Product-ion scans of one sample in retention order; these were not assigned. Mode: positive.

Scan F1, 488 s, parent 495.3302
      m/z         I
-------------------
   89.065        28
  133.085        29
  143.099        20
  144.077        30
  161.118        25
  200.854        13
  223.120        22
  226.107        20
  228.126        17
  229.801        14
  257.190        11
  265.164        14
  271.275        13
  271.805        13
  283.823        11
  289.241        17
  320.787        18
  335.338        11
  353.057        24
  371.801        16
  425.099         8
  429.705        14
  429.780        13
  430.288        12
  450.970        14
  492.271        14
  495.338       100

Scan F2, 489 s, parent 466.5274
      m/z         I
-------------------
   89.059        41
  158.998        76
  188.101        98
  198.949        76
  205.168        89
  214.250        55
  338.925       100
  342.244        96
  345.228        72
  404.821        60
  422.957        54
  438.144        92
  439.839        75
  464.527        35

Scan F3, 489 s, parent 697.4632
      m/z         I
-------------------
   97.101        50
  115.076        56
  127.154        60
  133.087        77
  161.116        47
  166.088        44
  175.132        58
  177.111        59
  227.202        47
  233.197        53
  251.049        65
  252.162        42
  275.225        42
  333.198        46
  336.773        58
  343.005        50
  349.182        49
  380.781        57
  395.267        44
  430.280        51
  458.305        48
  513.470        44
  553.349        44
  569.321        46
  571.851        68
  615.097        50
  644.680        47
  645.106        58
  650.902        51
  662.950        65
  664.944        42
  670.952        57
  694.439        51
  694.491        82
  694.986        50
  695.449       100

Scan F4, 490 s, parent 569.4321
      m/z         I
-------------------
   87.081         6
   99.081         5
   99.117         5
  115.075         4
  117.091         8
  118.089         5
  127.135         6
  163.107         6
  175.107         9
  177.131         7
  193.127         5
  206.136         4
  214.146         4
  215.167         5
  233.178         7
  251.168         5
  251.183         7
  258.227         6
  261.222       100
  262.225        30
  284.814         4
  294.789         5
  303.116         4
  309.204         7
  319.261        35
  320.273        11
  359.289         4
  368.257         5
  377.308         6
  379.281         4
  387.232         5
  489.902         4
  493.386         4
  507.447         4
  566.617        11
  567.638         5

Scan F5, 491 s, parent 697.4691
      m/z         I
-------------------
   89.059        30
  117.057        47
  133.084        38
  157.119        31
  166.107        56
  177.109        28
  205.164        33
  209.231        33
  245.142        45
  284.035        30
  285.169        31
  301.274        46
  310.285        37
  345.161        37
  355.227        32
  375.207        59
  393.340        40
  512.854        34
  569.310        37
  591.871        42
  617.975        32
  619.408        38
  626.438        37
  629.404        33
  650.192        32
  665.435        29
  670.453        33
  677.442        29
  693.943        37
  694.431        93
  694.493       100
  694.629        28
  694.926        96
  695.505        46

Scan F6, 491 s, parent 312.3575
      m/z         I
-------------------
  147.085       100
  228.117        16
  257.875        93
  290.081        60
  299.246        69
  310.312        95
  310.344        80

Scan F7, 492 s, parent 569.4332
      m/z         I
-------------------
   99.081        21
  107.054        16
  117.087        18
  128.151        28
  135.100        42
  157.123        15
  171.139        17
  175.131        16
  193.125        27
  228.119        22
  233.176        32
  235.160        15
  239.161        22
  261.220       100
  261.277        18
  262.223        19
  267.262        28
  284.060        19
  293.202        16
  310.880        15
  319.226        16
  319.266        70
  320.234        20
  320.267        55
  327.161        22
  347.985        18
  377.305        26
  388.971        18
  435.359        31
  528.891        15
  566.628        23
  567.402        18
  567.575        15
  567.624        36
  567.710        17
  569.438        79

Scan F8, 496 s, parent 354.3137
      m/z         I
-------------------
   97.046         7
   99.065        10
  101.046         5
  111.062         4
  117.073         7
  117.092         6
  127.093         8
  128.091         5
  131.089        11
  143.070         4
  145.106         4
  147.072         6
  173.034         5
  186.153         4
  217.196         4
  224.187         2
  231.221         3
  235.279         4
  265.214         5
  286.029         4
  289.246         3
  293.296         3
  296.279         3
  304.266         3
  313.296        15
  313.340         6
  314.293         3
  316.299         4
  329.280         5
  329.656         3
  331.306        76
  332.228         2
  332.304        21
  337.302         4
  349.312        14
  354.317       100

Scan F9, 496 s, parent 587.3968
      m/z         I
-------------------
   89.060        40
   97.105        24
  100.121        21
  101.059        21
  117.064        16
  134.088        17
  145.083        29
  177.110       100
  177.177        25
  178.114        25
  210.115        21
  215.097        20
  221.142        16
  254.291        19
  265.166        30
  285.855        20
  349.189        27
  353.213        17
  359.974        22
  380.783        22
  447.371        18
  461.275        32
  504.300        17
  515.381        24
  540.448        17
  554.408        17
  569.313        16
  584.377        26
  584.861        21
  584.884        21
  585.406        48
  585.887        20

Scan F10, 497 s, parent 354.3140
      m/z         I
-------------------
   89.041         2
   97.050         3
   97.103         2
   99.064         5
  101.041         2
  102.034         3
  113.077         4
  115.058         1
  125.132         2
  129.080         2
  131.082         4
  139.148         3
  147.083         4
  228.113         2
  240.044         2
  243.214         2
  244.201         2
  271.240         5
  273.221         2
  293.255         2
  295.281         4
  304.282         2
  312.276         2
  313.292        27
  314.286         4
  331.304        56
  331.356         1
  331.829         1
  332.303        13
  333.298         2
  337.316         2
  338.309         2
  349.305         7
  354.318       100

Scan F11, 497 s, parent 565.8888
      m/z         I
-------------------
   89.057        41
   91.066        33
  127.148        46
  133.085       100
  150.108        41
  162.013        47
  175.101        37
  176.145        43
  210.112        63
  211.129        57
  228.121        36
  229.124        36
  232.125        44
  254.294        31
  266.162        33
  282.276        62
  283.288        44
  310.313        85
  311.310        55
  312.364        43
  319.260        41
  327.336        38
  328.342        31
  389.257        36
  419.229        32
  439.250        34
  479.253        33
  497.396        44
  524.419        32
  529.392        36
  557.391        31
  562.348        32
  562.858        36
  565.890        85

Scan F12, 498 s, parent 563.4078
      m/z         I
-------------------
  115.134        29
  131.069        38
  133.083       100
  146.094        28
  177.144        30
  188.102        29
  227.231        33
  228.119        36
  233.167        27
  244.105        27
  257.252        26
  264.203        27
  276.153        31
  282.283        43
  287.078        37
  298.319        38
  299.300        53
  317.201        28
  341.342        30
  349.282        27
  361.223        29
  377.227        34
  413.273        27
  428.269        31
  446.275        27
  515.354        28
  532.349        35
  561.399        86
  561.859        36

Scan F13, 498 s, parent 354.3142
      m/z         I
-------------------
   77.013         2
   95.019         3
   97.044         4
   99.060         3
  103.059         2
  111.065         2
  113.069         2
  117.075         2
  121.065         3
  127.097         3
  131.089         3
  147.085         3
  149.085         2
  154.107         2
  162.906         2
  175.036         2
  198.185         2
  217.155         2
  228.124         3
  285.013         2
  295.279         3
  296.281         2
  303.096         3
  312.326         2
  313.292        19
  314.276         2
  314.300         2
  316.999         2
  329.279         2
  331.179         2
  331.303        62
  332.304        19
  333.297         4
  336.313         2
  349.313         5
  354.319       100

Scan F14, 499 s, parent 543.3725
      m/z         I
-------------------
   89.059        74
   99.055        34
  133.085        96
  139.147        36
  166.092        47
  173.151        35
  177.110       100
  221.136        33
  271.205        45
  281.842        42
  290.284        87
  309.193        31
  331.299        33
  336.259        31
  336.768        46
  345.749        45
  359.006        37
  375.203        38
  377.210        43
  406.248        56
  408.221        41
  417.237        97
  457.306        44
  485.121        34
  507.262        36
  526.312        37
  540.848        82
  540.891        36

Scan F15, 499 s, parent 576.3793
      m/z         I
-------------------
   87.076         8
  109.100        14
  111.116         9
  133.086        10
  161.117        11
  175.133         9
  216.923        10
  271.264         6
  291.250         6
  298.350         8
  318.814         9
  326.375         7
  329.332         7
  333.235         7
  347.158         7
  361.005         6
  369.196         9
  370.042         7
  373.217         7
  382.719         7
  407.277         7
  418.246         9
  434.264         8
  519.450         6
  525.339         7
  532.348         9
  533.015         9
  556.993        12
  565.402        14
  565.896        11
  573.906        14
  574.430        17
  574.474         7
  576.385       100

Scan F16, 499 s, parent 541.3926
      m/z         I
-------------------
   89.060        57
  133.086        61
  175.102        57
  177.116        58
  183.060       100
  204.946        52
  213.225        64
  221.139        73
  223.924        43
  251.042        55
  255.231        57
  264.262        58
  287.232        52
  291.281        63
  297.328        71
  305.151        50
  308.207        45
  314.255        78
  326.705        61
  343.057        58
  353.012        45
  391.978        58
  454.165        45
  481.397        68
  500.382        67
  505.291        50
  510.340        77
  538.337        63
  538.390        54
  538.529        45
  538.591        90
  538.821        60
  539.360        67
  539.626        45

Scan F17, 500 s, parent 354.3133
      m/z         I
-------------------
   93.028         5
  101.045         5
  113.077        13
  115.057         3
  125.081         7
  127.094         4
  129.068         5
  131.086         4
  182.010         1
  187.114         5
  197.968         3
  247.204         5
  253.247         6
  258.155         6
  263.234         4
  267.250         4
  285.280         3
  291.066         1
  295.285         6
  301.017         5
  312.328         4
  312.714         2
  313.292        21
  315.296         7
  331.304        64
  331.353         7
  332.304        17
  333.300         4
  334.716         1
  336.310         3
  349.309         8
  350.307         5
  354.316       100

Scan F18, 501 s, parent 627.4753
      m/z         I
-------------------
   85.100         6
   89.061         3
   99.079         3
  115.077         3
  118.971         3
  127.150         7
  135.079         5
  135.102         3
  145.118         3
  161.118         3
  163.112         6
  173.076         3
  175.134         6
  177.126         3
  193.122         5
  194.121         3
  228.111         4
  251.170         3
  260.207         3
  261.220       100
  261.276         3
  262.224        13
  263.220         3
  273.244         3
  291.225         4
  299.063         3
  310.206         4
  317.060         3
  319.263        52
  320.267        11
  359.313         3
  371.094         3
  377.301         9
  379.338         3
  525.298         3
  627.479        15

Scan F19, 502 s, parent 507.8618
      m/z         I
-------------------
   89.060        19
   96.086        49
  133.086        31
  181.124        37
  183.208        43
  228.118       100
  242.839        34
  253.283        42
  272.810        36
  355.802        39
  365.745        31
  368.990        25
  479.246        25
  485.350        35
  496.878        36
  499.355        44
  506.335        29

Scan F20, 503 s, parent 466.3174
      m/z         I
-------------------
   89.062         8
  113.132         6
  129.054         6
  133.061         8
  168.178         8
  177.108         4
  192.139         6
  214.243         4
  221.127         5
  223.172         7
  228.130         7
  298.129         4
  299.167         4
  307.206         5
  309.687         8
  359.214         5
  401.960         4
  418.973         4
  435.153         5
  435.219         5
  437.671         2
  437.867         5
  451.192         5
  455.350         3
  455.822         4
  456.326         8
  457.990         2
  459.268         4
  463.356         2
  464.370         6
  466.317       100

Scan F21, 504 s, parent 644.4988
      m/z         I
-------------------
   87.101        29
  101.097        31
  147.101        31
  178.993        36
  184.890        39
  185.186        36
  191.146        44
  203.175        47
  234.160        33
  239.094        33
  261.227       100
  262.228        31
  263.195        40
  287.258        53
  319.140        31
  319.261        63
  361.325        26
  365.257        26
  389.240        26
  435.349        45
  436.858        33
  441.317        44
  456.883        32
  473.369        27
  477.662        33
  505.339        29
  548.615        94
  549.616        35
  561.924        30
  627.411        37
  627.488        53
  628.478        26
  641.441        29
  641.480        26
  641.935        32
  642.908        39

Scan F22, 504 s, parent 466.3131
      m/z         I
-------------------
  177.117        22
  228.118        22
  239.243        22
  264.187        30
  264.795        29
  291.154        28
  296.331        12
  298.335        21
  327.765        22
  356.977        18
  404.813        14
  422.957        36
  455.332        41
  456.832        19
  459.905        13
  466.319       100

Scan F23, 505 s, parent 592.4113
      m/z         I
-------------------
   81.032        91
   97.063        18
   99.080        24
   99.093        27
  117.090        38
  133.090        25
  157.127       100
  176.133        17
  177.121        22
  215.168        43
  228.124        29
  233.174        32
  234.181        28
  243.150        19
  258.818        18
  277.207        14
  295.198        17
  299.061        15
  309.078        25
  353.203        15
  371.241        58
  411.278        22
  428.111        17
  429.290        18
  472.077        17
  487.331        15
  522.947        12
  531.344        13
  543.332        13
  545.382        23
  549.980        14
  589.395        20
  590.041        29
  590.437        16
  590.711        23

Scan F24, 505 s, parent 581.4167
      m/z         I
-------------------
   99.075        17
  103.078        16
  115.074        40
  157.124        32
  159.128        12
  175.127        34
  176.129        23
  176.149        13
  232.130        23
  233.150        15
  233.173        55
  234.173        21
  235.146        18
  239.183        11
  271.260        29
  275.234        18
  277.176        12
  281.203        13
  285.241        12
  285.273        16
  298.347        16
  302.292        11
  312.804        11
  316.797        15
  327.391        15
  359.844        12
  366.888        13
  545.319        12
  547.327        16
  568.449        16
  578.661       100
  579.378        13
  579.412        14
  579.456        29
  579.514        22
  579.658        54

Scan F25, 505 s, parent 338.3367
      m/z         I
-------------------
   80.945         1
   85.066         2
   95.084         2
   97.064         2
  100.075         2
  111.118         3
  114.088         1
  135.120         1
  136.121         2
  149.133         2
  156.140         1
  164.152         1
  167.140         1
  167.176         2
  181.156         1
  184.166         1
  185.173         1
  191.158         1
  211.202         1
  227.231         1
  237.253         1
  238.225         1
  240.240         1
  250.263         1
  254.244         1
  255.871         1
  282.279         1
  296.298         2
  297.298         1
  301.284         1
  302.813         1
  303.306         4
  321.314        10
  322.316         3
  336.285         1
  338.341       100

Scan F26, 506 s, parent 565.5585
      m/z         I
-------------------
  147.102         9
  192.127         5
  228.114         4
  229.125         5
  241.923         5
  281.296        14
  282.278        75
  283.282        15
  287.090         4
  295.187         6
  298.353        11
  299.303         8
  299.353         5
  300.306         8
  300.335         4
  301.212         6
  303.943         4
  309.330        17
  310.310        79
  311.311        18
  319.239         4
  327.332        19
  328.343         7
  330.988         4
  459.130         4
  489.267         4
  499.356         3
  505.283         6
  508.967         9
  518.083         3
  529.285         5
  547.379         4
  547.467         3
  561.893         5
  563.383         3
  565.567       100

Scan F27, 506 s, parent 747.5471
      m/z         I
-------------------
  101.062         7
  115.073         2
  265.154         5
  278.807         2
  300.803         3
  301.188         2
  315.126         5
  323.165         4
  323.911         7
  361.785         2
  366.418         2
  389.051         5
  451.193         3
  456.007         3
  466.835         4
  471.091         6
  521.288         3
  525.406         4
  542.091         5
  551.979         3
  574.851         2
  584.879         5
  587.567         5
  615.899         5
  616.662         7
  743.578         2
  744.002         9
  744.344         7
  744.551        13
  744.625         3
  745.544         4
  747.557       100

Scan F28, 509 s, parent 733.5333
      m/z         I
-------------------
  175.134         1
  223.130         1
  228.099         1
  228.119         1
  347.201         1
  409.775         1
  416.030         1
  568.890         1
  729.587         1
  731.518         1
  733.542       100

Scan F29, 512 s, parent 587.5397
      m/z         I
-------------------
  115.964         5
  191.125         9
  227.191         7
  228.118        12
  229.212         6
  266.251         6
  283.121         5
  285.163         4
  293.786         5
  296.876        10
  321.226         7
  324.800         3
  402.733        14
  440.059        11
  445.262         2
  452.956         6
  476.361        11
  488.369         2
  496.152         6
  507.285        10
  543.735         8
  550.023         7
  584.543         5
  585.400         4
  585.902         4
  587.545       100

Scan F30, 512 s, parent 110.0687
      m/z         I
-------------------
   83.062        18
  100.007         5
  110.070       100

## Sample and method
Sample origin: Homo sapiens
Instrument: maXis
Preparation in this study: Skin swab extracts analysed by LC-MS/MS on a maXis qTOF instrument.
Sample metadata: material: skin swab extract
Title: skin swabs
Accession: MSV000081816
